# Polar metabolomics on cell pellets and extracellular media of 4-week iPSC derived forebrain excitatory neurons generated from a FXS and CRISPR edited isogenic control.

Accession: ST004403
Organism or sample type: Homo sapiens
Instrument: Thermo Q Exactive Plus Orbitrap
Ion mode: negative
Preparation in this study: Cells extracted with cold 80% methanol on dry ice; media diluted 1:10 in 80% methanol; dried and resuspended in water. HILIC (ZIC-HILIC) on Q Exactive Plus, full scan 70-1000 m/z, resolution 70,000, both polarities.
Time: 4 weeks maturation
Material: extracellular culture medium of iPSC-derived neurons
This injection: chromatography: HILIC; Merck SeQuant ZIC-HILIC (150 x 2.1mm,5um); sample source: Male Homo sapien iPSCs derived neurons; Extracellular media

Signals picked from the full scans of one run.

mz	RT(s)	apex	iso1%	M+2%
174.954	302	7.6e4	-	-
179.093	302	6.8e4	-	-
118.050	302	6.2e4	-	-
216.052	302	5.8e4	-	-
350.028	302	1.0e5	-	-
150.055	303	6.5e4	-	-
288.986	305	2.5e5	-	-
157.012	305	1.8e5	-	-
173.957	305	1.4e5	-	-
80.010	305	8.9e4	-	-
192.998	305	7.6e4	-	-
269.979	305	7.5e4	-	-
270.976	306	2.7e5	-	-
194.905	306	1.3e5	-	-
156.066	306	9.2e4	-	-
197.005	306	7.5e4	-	-
126.904	306	7.2e4	-	-
287.990	306	6.8e4	-	-
168.049	306	6.2e4	-	-
211.062	306	6.0e4	-	-
110.975	306	5.8e4	-	-
186.045	308	2.7e5	-	-
169.051	308	1.8e5	-	-
172.051	308	1.3e5	-	-
117.045	308	1.3e5	-	-
197.083	308	1.1e5	-	-
106.048	308	1.1e5	-	-
71.012	308	1.1e5	-	-
206.047	308	8.9e4	-	-
188.082	308	8.1e4	-	-
155.045	308	7.8e4	-	-
151.039	308	7.4e4	-	-
214.109	308	6.9e4	-	-
127.075	308	6.9e4	-	-
163.070	308	6.4e4	-	-
74.992	308	5.8e4	-	-
164.057	308	5.8e4	-	-
175.098	308	5.6e4	-	-
194.057	308	5.5e4	-	-
251.071	309	2.0e5	-	-
